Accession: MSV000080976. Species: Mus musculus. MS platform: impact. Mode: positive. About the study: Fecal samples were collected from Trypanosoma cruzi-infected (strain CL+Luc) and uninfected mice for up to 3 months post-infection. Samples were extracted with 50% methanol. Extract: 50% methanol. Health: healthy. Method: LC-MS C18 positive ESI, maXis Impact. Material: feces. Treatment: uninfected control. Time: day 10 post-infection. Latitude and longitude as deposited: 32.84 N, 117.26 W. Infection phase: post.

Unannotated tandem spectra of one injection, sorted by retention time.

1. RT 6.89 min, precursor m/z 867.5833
[117.094,22]; [131.074,97]; [132.078,28]; [795.545,100]; [796.549,41]

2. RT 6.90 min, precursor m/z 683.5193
[117.094,13]; [119.092,11]; [126.059,24]; [138.057,35]; [168.073,29]; [186.079,32]; [204.091,59]; [261.226,11]; [279.240,16]; [337.227,14]; [349.238,44]; [351.253,49]; [352.257,33]; [353.255,12]; [383.197,15]; [396.141,11]; [591.887,15]; [598.402,52]; [598.902,32]; [599.406,14]; [680.366,15]; [680.421,45]; [680.480,61]; [681.379,16]; [681.414,26]; [681.491,100]; [681.880,19]

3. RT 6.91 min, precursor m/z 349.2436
[79.060,53]; [81.075,43]; [95.093,49]; [107.093,43]; [109.105,49]; [116.990,47]; [123.046,40]; [131.089,40]; [151.079,100]; [173.140,46]; [184.112,39]; [190.990,40]; [191.109,45]; [197.049,43]; [202.123,61]; [235.103,74]; [259.123,38]; [332.232,56]; [335.193,72]; [337.208,42]; [347.252,57]

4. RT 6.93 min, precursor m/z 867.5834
[131.074,100]; [421.235,18]; [795.547,80]; [796.548,43]

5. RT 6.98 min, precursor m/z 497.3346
[104.111,17]; [159.117,23]; [184.077,87]; [185.080,22]; [495.275,30]; [495.311,100]

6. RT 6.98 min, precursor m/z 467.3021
[95.091,19]; [149.102,86]; [175.117,20]; [189.131,62]; [292.302,66]; [293.308,38]; [315.243,20]; [331.174,26]; [347.176,22]; [389.222,20]; [438.287,21]; [465.298,100]

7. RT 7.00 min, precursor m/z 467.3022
[109.105,48]; [135.117,61]; [149.100,100]; [189.131,78]; [203.146,41]; [226.147,35]; [292.303,66]; [293.305,35]; [464.117,31]; [465.300,100]

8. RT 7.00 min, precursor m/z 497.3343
[104.111,15]; [119.092,14]; [123.048,19]; [184.076,59]; [479.313,18]; [495.313,100]

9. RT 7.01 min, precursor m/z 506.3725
[86.098,11]; [104.111,71]; [105.116,5]; [125.004,29]; [131.073,7]; [148.119,4]; [166.065,7]; [181.028,27]; [184.076,100]; [185.078,5]; [240.101,30]; [241.107,4]; [337.212,5]; [339.297,5]; [488.353,5]; [503.287,5]; [504.295,6]; [504.345,6]

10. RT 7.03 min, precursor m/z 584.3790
[81.075,4]; [103.080,8]; [117.096,7]; [131.074,58]; [181.085,7]; [189.114,5]; [201.100,12]; [230.121,8]; [259.137,7]; [279.236,4]; [288.165,4]; [317.203,4]; [327.181,11]; [355.266,4]; [519.330,10]; [548.356,100]; [548.857,59]; [549.362,30]; [549.866,5]; [581.330,5]; [581.394,9]

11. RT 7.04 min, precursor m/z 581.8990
[103.079,23]; [109.107,8]; [117.094,20]; [123.122,7]; [131.073,86]; [133.092,11]; [175.136,9]; [189.115,6]; [189.167,7]; [194.110,9]; [201.099,13]; [230.123,16]; [235.207,7]; [259.143,12]; [327.179,8]; [345.183,7]; [355.261,18]; [377.216,7]; [519.338,7]; [548.355,100]; [548.857,90]; [549.355,24]; [579.338,8]; [579.378,14]; [580.354,7]; [580.393,10]

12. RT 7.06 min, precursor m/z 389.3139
[95.090,25]; [105.073,21]; [107.090,30]; [109.105,24]; [119.090,17]; [121.106,27]; [133.104,30]; [135.121,43]; [145.104,17]; [147.121,55]; [149.135,29]; [159.120,21]; [161.136,36]; [163.152,20]; [173.136,16]; [175.153,38]; [177.130,16]; [187.150,16]; [189.166,19]; [201.167,20]; [203.182,17]; [215.182,39]; [235.170,16]; [243.213,18]; [261.188,23]; [321.259,24]; [371.295,100]; [372.299,25]

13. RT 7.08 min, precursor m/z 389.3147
[81.076,23]; [93.075,17]; [95.090,27]; [107.090,18]; [109.105,24]; [119.090,24]; [121.106,33]; [133.104,29]; [135.120,49]; [145.104,17]; [147.120,35]; [149.136,30]; [159.119,22]; [161.136,38]; [163.151,22]; [175.152,26]; [177.131,25]; [201.167,30]; [209.157,17]; [215.182,36]; [229.197,23]; [235.174,22]; [243.213,17]; [261.187,32]; [321.260,19]; [339.270,21]; [371.297,100]; [372.301,21]

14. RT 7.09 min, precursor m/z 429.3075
[85.033,100]; [95.090,37]; [105.076,25]; [107.088,31]; [109.104,28]; [137.064,22]; [149.101,26]; [149.137,28]; [175.117,26]; [177.090,24]; [189.167,28]; [199.150,24]; [426.357,52]; [427.358,36]

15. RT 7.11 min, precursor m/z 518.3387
[104.113,12]; [117.096,30]; [131.073,32]; [135.121,13]; [163.078,12]; [175.139,12]; [181.087,12]; [184.077,47]; [201.099,14]; [313.201,16]; [482.316,100]; [482.817,62]; [483.321,34]; [489.323,12]; [491.316,17]; [515.329,58]; [515.373,52]; [516.323,27]; [516.371,27]

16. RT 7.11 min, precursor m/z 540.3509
[103.080,17]; [117.095,43]; [131.075,31]; [135.084,11]; [162.909,10]; [175.137,38]; [201.098,12]; [361.185,12]; [419.224,17]; [477.274,13]; [497.361,15]; [504.331,100]; [504.834,48]; [505.333,23]; [511.319,11]; [511.837,19]; [512.344,14]; [535.315,11]; [537.338,20]; [538.387,11]

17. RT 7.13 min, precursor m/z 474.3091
[103.081,5]; [109.107,6]; [131.076,21]; [149.105,5]; [153.072,5]; [165.094,11]; [171.123,5]; [181.085,10]; [189.082,5]; [194.110,11]; [201.100,13]; [230.123,7]; [235.168,5]; [259.145,9]; [313.200,6]; [319.695,5]; [403.228,6]; [429.270,5]; [438.289,100]; [438.373,5]; [438.792,75]; [439.291,20]; [447.290,5]; [472.338,6]

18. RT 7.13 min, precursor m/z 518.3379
[87.049,27]; [103.042,29]; [117.097,57]; [121.105,21]; [131.075,28]; [175.138,33]; [184.079,47]; [317.157,32]; [371.246,19]; [375.199,22]; [482.319,100]; [482.817,49]; [489.326,37]; [489.827,30]; [491.290,23]; [515.321,56]; [515.367,49]; [516.334,38]; [516.378,26]

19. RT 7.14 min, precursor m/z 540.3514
[81.037,39]; [103.042,61]; [117.094,88]; [119.089,31]; [121.103,30]; [131.075,66]; [175.134,48]; [201.100,46]; [267.134,32]; [353.197,31]; [361.183,84]; [371.242,36]; [419.230,61]; [477.277,39]; [487.331,32]; [497.364,34]; [503.317,32]; [504.331,100]; [504.832,50]; [511.334,40]; [535.313,50]; [537.336,60]; [538.335,32]

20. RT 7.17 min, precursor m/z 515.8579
[99.086,38]; [117.095,58]; [157.111,32]; [331.207,44]; [375.198,38]; [433.246,42]; [482.316,52]; [489.331,50]; [489.833,39]; [491.284,43]; [513.348,100]; [514.260,33]; [514.357,42]

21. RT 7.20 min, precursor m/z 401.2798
[81.077,4]; [107.092,6]; [109.106,5]; [121.105,6]; [133.107,4]; [135.121,7]; [149.098,4]; [149.133,7]; [151.079,100]; [152.085,7]; [163.115,4]; [165.096,5]; [177.096,14]; [189.094,5]; [191.111,37]; [205.126,15]; [206.133,4]

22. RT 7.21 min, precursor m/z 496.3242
[98.989,29]; [117.062,28]; [135.120,31]; [155.015,59]; [165.096,20]; [184.077,41]; [313.197,28]; [331.175,38]; [389.223,32]; [447.265,27]; [467.310,100]; [467.816,30]; [477.306,19]; [493.336,33]; [494.324,27]

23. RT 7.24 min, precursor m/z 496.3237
[95.090,18]; [97.106,14]; [98.987,18]; [107.091,15]; [109.106,18]; [117.095,15]; [123.120,19]; [149.097,24]; [155.013,100]; [173.024,14]; [184.077,32]; [203.096,17]; [331.173,32]; [389.217,32]; [447.258,18]; [467.308,40]; [493.358,19]; [494.304,17]

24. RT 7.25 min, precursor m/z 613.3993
[89.064,5]; [99.086,5]; [103.080,13]; [131.074,63]; [132.077,12]; [133.102,4]; [175.138,4]; [181.083,4]; [189.116,7]; [194.109,7]; [201.099,8]; [230.119,21]; [259.143,6]; [279.234,9]; [288.157,6]; [317.179,4]; [340.283,5]; [383.270,5]; [429.282,5]; [441.344,5]; [577.377,100]; [577.881,71]; [578.378,16]; [578.885,10]; [609.379,4]; [610.375,6]; [611.368,7]; [611.423,6]

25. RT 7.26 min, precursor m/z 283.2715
[69.075,31]; [71.092,19]; [79.060,29]; [81.074,37]; [83.090,76]; [85.107,13]; [91.058,12]; [93.075,82]; [95.090,70]; [97.069,41]; [97.107,40]; [107.090,67]; [109.105,44]; [111.086,26]; [111.122,16]; [121.106,92]; [123.120,17]; [125.101,23]; [135.120,100]; [139.116,44]; [149.136,73]; [153.133,29]; [163.151,43]; [167.146,17]; [177.169,29]; [191.183,16]; [209.194,10]; [247.247,17]

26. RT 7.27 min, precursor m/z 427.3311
[95.090,3]; [107.090,3]; [109.106,4]; [133.105,3]; [135.085,3]; [135.120,7]; [149.136,2]; [151.079,100]; [152.082,11]; [153.130,3]; [165.095,5]; [175.115,6]; [177.095,6]; [189.131,2]; [191.110,24]; [192.113,3]; [203.107,4]; [203.187,3]; [205.125,11]; [206.129,3]; [217.125,3]; [321.213,7]; [339.222,23]; [340.229,3]; [357.234,18]; [358.236,3]; [375.246,6]; [376.243,2]

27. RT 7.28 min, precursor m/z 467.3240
[109.104,4]; [149.100,4]; [151.079,10]; [194.133,6]; [261.180,4]; [315.232,5]; [317.247,100]; [318.251,17]; [464.321,5]; [465.300,33]

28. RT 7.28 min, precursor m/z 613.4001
[103.079,19]; [111.050,8]; [117.095,23]; [131.074,79]; [133.092,8]; [157.108,8]; [175.134,7]; [177.100,8]; [230.122,12]; [233.176,9]; [279.234,14]; [323.255,8]; [577.374,100]; [577.878,76]; [578.379,41]; [578.886,7]; [610.399,14]; [611.369,9]

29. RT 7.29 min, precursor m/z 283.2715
[69.076,27]; [71.093,20]; [79.060,18]; [81.075,45]; [83.091,58]; [85.106,14]; [91.060,10]; [93.074,48]; [95.090,58]; [97.070,41]; [97.106,54]; [107.090,72]; [109.105,35]; [111.084,42]; [111.120,16]; [121.106,79]; [123.120,16]; [125.100,26]; [135.121,100]; [136.125,9]; [139.116,29]; [149.137,46]; [153.131,19]; [163.152,34]; [167.111,11]; [167.146,16]; [177.168,26]; [247.243,23]

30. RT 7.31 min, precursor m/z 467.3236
[95.090,11]; [149.099,22]; [151.078,12]; [189.132,11]; [315.237,9]; [317.247,100]; [318.252,21]; [362.236,8]; [465.298,85]
